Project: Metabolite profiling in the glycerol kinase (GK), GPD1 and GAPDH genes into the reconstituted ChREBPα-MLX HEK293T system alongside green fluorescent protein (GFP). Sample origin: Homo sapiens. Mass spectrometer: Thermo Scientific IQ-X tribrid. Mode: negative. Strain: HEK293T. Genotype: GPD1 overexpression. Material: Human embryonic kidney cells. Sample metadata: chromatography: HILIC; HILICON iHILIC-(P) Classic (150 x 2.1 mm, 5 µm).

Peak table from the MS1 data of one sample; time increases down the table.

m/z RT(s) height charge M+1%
720.497 95 2.9e4 - -
347.171 95 2.8e4 - -
249.134 95 2.7e4 - -
168.103 95 1.8e4 - -
714.507 96 2.0e5 1 46
182.046 96 1.8e5 - -
205.108 96 1.6e5 - -
742.539 96 1.5e5 1 48
218.049 96 1.2e5 - -
85.029 96 1.1e5 - -
142.087 96 1.1e5 - -
269.103 96 1.1e5 1 18
229.072 96 1.0e5 - -
186.077 96 9.9e4 - -
315.145 96 8.1e4 - -
688.491 96 7.9e4 - -
174.059 96 6.7e4 - -
271.155 96 6.7e4 - -
740.522 96 6.6e4 - -
197.118 96 6.5e4 - -
583.256 96 6.0e4 1 52
181.123 96 5.1e4 - -
287.150 96 5.1e4 - -
297.098 96 3.8e4 - -
237.077 96 3.7e4 - -
165.092 96 3.7e4 - -
91.022 96 3.2e4 - -
357.155 96 3.0e4 - -
169.050 96 3.0e4 - -
277.129 96 2.9e4 - -
217.144 96 2.6e4 - -
355.140 96 1.9e4 - -
345.192 96 1.8e4 - -
289.129 98 2.4e5 1 17
619.288 98 2.4e5 1 36
255.124 98 2.1e5 1 14
213.113 98 2.1e5 - -
257.139 98 2.1e5 1 13
167.071 98 1.8e5 - -
239.092 98 1.5e5 1 10
243.087 98 1.5e5 1 11
201.149 98 1.4e5 - -
359.171 98 1.4e5 - -
233.103 98 1.3e5 - -
621.303 98 1.2e5 - -
287.114 98 1.2e5 - -
155.108 98 1.2e5 - -
275.113 98 1.1e5 - -
297.170 98 9.4e4 - -
301.129 98 9.2e4 - -
261.134 98 9.0e4 - -
299.113 98 8.7e4 - -
136.892 98 8.2e4 - -
225.077 98 8.1e4 - -
137.097 98 7.6e4 - -
241.072 98 7.6e4 - -
205.160 98 7.1e4 - -
261.098 98 6.8e4 - -
331.176 98 6.7e4 - -
623.319 98 6.2e4 - -
327.145 98 6.2e4 - -
203.056 98 6.0e4 - -
181.087 98 5.8e4 - -
345.155 98 4.8e4 - -
155.035 98 4.6e4 - -
281.248 98 4.5e4 - -
303.109 98 4.3e4 - -
209.082 98 3.9e4 - -
135.895 98 3.8e4 - -
325.129 98 3.8e4 - -
154.087 98 3.7e4 - -
329.124 98 3.4e4 - -
274.138 98 3.2e4 - -
225.090 98 3.2e4 - -
271.082 98 3.1e4 - -
235.170 98 3.0e4 - -
140.072 98 2.8e4 - -
329.197 98 2.7e4 - -
333.155 98 2.3e4 - -
216.124 98 2.1e4 - -
319.139 98 2.0e4 - -
315.108 98 1.7e4 - -
259.191 98 1.6e4 - -
399.202 98 1.5e4 - -
183.066 99 1.7e5 - -
137.024 99 1.6e5 - -
163.076 99 1.3e5 - -
496.268 99 9.0e4 - -
219.124 99 7.6e4 - -
142.100 99 5.3e4 - -
289.166 99 3.4e4 - -
343.140 99 3.1e4 - -
204.033 101 2.0e5 - -
663.291 101 1.5e5 1 32
153.092 101 1.5e5 - -
160.044 101 1.4e5 - -
197.082 101 1.3e5 - -
123.045 101 1.1e5 - -
303.145 101 5.6e4 - -
229.156 101 5.4e4 - -
203.129 101 5.3e4 - -
569.273 101 5.2e4 1 38
233.139 101 3.4e4 - -
302.107 101 3.1e4 - -
227.056 101 2.2e4 - -
327.217 101 1.9e4 - -
96.970 102 2.2e5 - -
122.968 102 2.1e5 - -
204.913 102 1.1e5 - -
78.959 102 7.8e4 - -
166.957 102 7.6e4 - -
844.570 102 7.4e4 - -
235.119 102 6.4e4 - -
149.061 102 5.8e4 - -
167.035 102 5.5e4 - -
139.007 102 4.9e4 - -
330.203 102 4.1e4 - -
868.570 102 3.9e4 - -
271.191 102 3.8e4 - -
235.145 102 3.6e4 - -
170.082 102 3.6e4 - -
301.202 102 3.4e4 - -
339.181 102 2.4e4 - -
154.051 102 2.4e4 - -
373.187 102 2.1e4 - -
259.119 103 2.4e5 1 14
225.113 103 1.1e5 - -
103.004 103 7.6e4 - -
286.177 103 7.3e4 - -
699.496 103 5.6e4 1 59
804.575 103 5.3e4 1 54
806.591 103 4.3e4 - -
673.479 103 3.8e4 - -
267.053 103 3.2e4 - -
326.208 103 2.9e4 - -
758.570 103 2.7e4 - -
832.570 103 2.6e4 - -
697.481 103 2.4e4 - -
330.135 103 2.4e4 - -
295.155 103 2.3e4 - -
323.150 103 1.8e4 - -
413.218 103 1.6e4 - -
299.161 103 1.6e4 - -
187.061 105 2.2e5 1 8
764.508 105 2.2e5 1 45
255.087 105 2.0e5 1 15
159.030 105 2.0e5 - -
766.522 105 1.9e5 1 36
790.524 105 1.6e5 1 51
217.072 105 1.6e5 - -
91.030 105 1.4e5 - -
158.118 105 1.3e5 - -
224.090 105 1.2e5 - -
83.014 105 1.1e5 - -
130.087 105 1.1e5 - -
299.150 105 1.0e5 - -
253.108 105 1.0e5 - -
141.092 105 1.0e5 - -
125.097 105 9.6e4 - -
778.560 105 9.2e4 1 41
141.056 105 9.0e4 - -
237.124 105 9.0e4 - -
123.081 105 8.4e4 - -
671.465 105 8.1e4 1 52
267.124 105 8.0e4 - -
243.135 105 6.9e4 - -
317.126 105 6.6e4 - -
773.545 105 6.5e4 1 27
806.554 105 6.3e4 1 42
165.041 105 5.9e4 - -
147.045 105 5.6e4 - -
776.545 105 5.4e4 - -
98.967 105 5.1e4 - -
191.092 105 4.9e4 - -
174.023 105 4.8e4 - -
645.450 105 4.8e4 - -
357.192 105 4.7e4 - -
327.181 105 4.3e4 - -
801.576 105 4.1e4 - -
730.539 105 4.1e4 - -
635.260 105 4.0e4 - -
371.207 105 3.5e4 - -
109.066 105 3.5e4 - -
816.539 105 3.3e4 - -
355.176 105 3.2e4 - -
179.108 105 2.5e4 - -
238.108 105 2.4e4 - -
293.176 105 2.1e4 - -
756.554 105 2.1e4 - -
179.071 105 1.9e4 - -
231.124 106 2.2e5 - -
87.045 106 1.6e5 - -
113.061 106 1.5e5 - -
291.145 106 1.5e5 - -
738.492 106 1.2e5 1 41
71.050 106 8.8e4 - -
206.082 106 7.9e4 - -
153.056 106 6.9e4 - -
83.050 106 6.1e4 - -
317.160 106 5.5e4 - -
314.172 106 5.5e4 - -
195.103 106 5.3e4 - -
96.009 106 4.5e4 - -
151.076 106 3.8e4 - -
287.186 106 3.6e4 - -
103.999 106 3.4e4 - -
689.476 106 3.0e4 - -
164.072 106 2.5e4 - -
110.025 106 2.3e4 - -
211.028 108 2.0e5 - -
99.045 108 1.9e5 - -
185.045 108 1.1e5 - -
249.124 108 6.0e4 - -
123.902 108 5.4e4 - -
95.050 108 3.5e4 - -
99.081 108 3.1e4 - -
512.272 108 2.7e4 - -
139.040 108 2.3e4 - -
177.077 108 2.2e4 - -
387.202 108 2.1e4 - -
176.021 109 1.9e5 1 19
243.124 109 1.8e5 1 16
172.098 109 1.4e5 - -
161.082 109 1.3e5 - -
285.134 109 1.1e5 - -
265.148 109 9.0e4 - -
210.044 109 8.9e4 - -
464.314 109 8.7e4 - -
329.160 109 8.4e4 - -
129.019 109 7.5e4 - -
315.181 109 6.1e4 1 29
137.061 109 4.4e4 - -
257.120 109 4.0e4 - -
130.931 109 2.9e4 - -
165.023 109 2.7e4 - -
317.197 109 2.6e4 - -
121.066 109 2.6e4 - -
138.020 109 2.6e4 - -
235.082 109 2.5e4 - -
121.041 109 2.4e4 - -
116.934 109 2.3e4 - -
184.098 109 2.3e4 - -
119.035 109 2.2e4 - -
125.900 109 2.2e4 - -
330.149 109 2.1e4 - -
230.111 109 1.9e4 - -
148.040 109 1.6e4 - -
141.019 109 1.5e4 - -
178.027 111 2.1e5 - -
152.986 111 1.8e5 - -
259.155 111 1.6e5 1 16
462.299 111 1.3e5 - -
375.031 111 1.2e5 - -
415.067 111 8.2e4 - -
219.124 111 7.3e4 - -
391.005 111 5.7e4 - -
114.936 111 5.1e4 - -
257.176 111 5.0e4 - -
301.166 111 4.2e4 - -
207.066 111 3.3e4 - -
183.033 111 2.8e4 - -
305.124 111 1.9e4 - -
81.035 111 1.7e4 - -
156.075 111 1.7e4 - -
127.015 111 1.7e4 - -
281.248 111 1.5e4 - -
201.113 112 2.3e5 - -
480.309 112 2.0e5 1 32
500.278 112 1.7e5 1 27
126.002 112 1.5e5 - -
158.046 112 1.3e5 - -
763.560 112 1.3e5 1 43
250.072 112 9.7e4 - -
761.545 112 9.2e4 - -
241.125 112 7.4e4 - -
524.278 112 6.9e4 - -
300.156 112 6.2e4 - -
83.991 112 5.6e4 - -
735.529 112 4.1e4 - -
150.056 112 4.0e4 - -
616.470 112 3.6e4 - -
128.084 112 3.4e4 - -
293.150 112 2.3e4 - -
275.104 114 8.8e4 - -
184.061 114 8.4e4 - -
87.010 115 1.4e5 - -
87.011 115 1.1e5 - -
117.059 115 9.0e4 - -
113.024 115 8.5e4 - -
149.028 115 4.4e4 - -
234.044 115 3.0e4 - -
476.278 115 2.9e4 - -
232.028 115 1.8e4 - -
273.134 117 2.1e5 - -
71.050 117 1.8e5 - -
212.036 117 1.3e5 - -
158.028 117 1.2e5 - -
98.061 117 1.1e5 - -
74.025 117 1.1e5 - -
150.023 117 9.9e4 - -
144.103 117 7.8e4 - -
179.035 117 6.5e4 - -
177.034 117 6.4e4 - -
124.991 117 5.9e4 - -
193.087 117 5.3e4 - -
156.066 117 4.9e4 - -
228.010 117 4.9e4 - -
93.035 117 4.9e4 - -
151.040 117 4.2e4 - -
261.124 117 4.1e4 - -
229.119 117 3.0e4 - -
237.091 117 2.9e4 - -
200.056 117 2.4e4 - -
107.050 117 2.3e4 - -
84.009 117 1.6e4 - -
90.010 117 1.4e4 - -
128.018 118 1.4e5 - -
450.262 118 1.3e5 1 29
73.029 118 1.1e5 - -
153.981 118 1.0e5 - -
189.077 118 9.5e4 - -
245.139 118 8.6e4 - -
610.372 118 6.1e4 - -
259.130 118 5.9e4 - -
330.167 118 5.6e4 - -
172.007 118 4.9e4 - -
126.031 118 3.2e4 - -
102.020 118 3.1e4 - -
217.144 118 1.5e4 - -
133.051 120 8.6e4 - -
437.267 121 1.0e5 - -
116.072 121 7.9e4 - -
130.033 121 7.8e4 - -
374.139 121 5.5e4 - -
134.061 121 4.6e4 - -
169.017 121 4.1e4 - -
85.066 121 3.9e4 - -
463.282 121 3.3e4 - -
401.204 121 1.9e4 - -
147.066 123 2.1e5 - -
173.082 123 2.0e5 1 11
231.124 123 1.1e5 - -
275.150 123 1.1e5 - -
540.330 123 9.9e4 1 30
563.346 123 7.0e4 - -
461.267 123 6.1e4 - -
570.377 123 4.9e4 - -
201.034 123 3.7e4 - -
566.346 123 3.6e4 - -
520.340 123 3.5e4 - -
393.241 123 3.2e4 - -
604.325 123 3.1e4 - -
261.171 123 2.5e4 - -
167.046 123 2.4e4 - -
132.868 123 1.8e4 - -
124.040 123 1.8e4 - -
122.025 123 1.5e4 - -
111.082 124 2.4e5 - -
155.071 124 1.9e5 - -
199.115 124 1.5e5 - -
93.071 124 6.8e4 - -
295.140 124 6.7e4 - -
568.361 124 6.3e4 1 34
117.019 124 5.6e4 - -
199.072 124 4.8e4 - -
580.325 124 4.0e4 - -
205.144 124 3.9e4 - -
198.118 124 3.4e4 - -
328.187 124 3.3e4 - -
204.033 124 2.8e4 - -
221.103 124 2.8e4 - -
71.014 124 2.7e4 - -
457.233 124 2.5e4 - -
273.091 124 2.3e4 - -
82.030 124 1.9e4 - -
449.186 124 1.6e4 - -
109.041 124 1.5e4 - -
151.007 126 2.0e5 - -
99.009 126 1.7e5 - -
206.049 126 1.6e5 - -
111.045 126 1.2e5 - -
80.965 126 1.2e5 - -
133.992 126 1.1e5 - -
537.330 126 1.1e5 1 30
219.087 126 9.6e4 1 10
105.056 126 8.3e4 - -
247.119 126 6.6e4 - -
494.325 126 5.9e4 1 39
180.019 126 4.8e4 - -
78.959 126 4.8e4 - -
431.217 126 3.3e4 - -
421.272 126 3.2e4 - -
203.002 126 3.2e4 - -
125.001 126 3.2e4 - -
530.301 126 2.8e4 - -
239.140 126 2.4e4 - -
148.024 126 2.4e4 - -
227.202 126 2.1e4 - -
83.025 126 1.8e4 - -
554.309 127 2.4e5 1 28
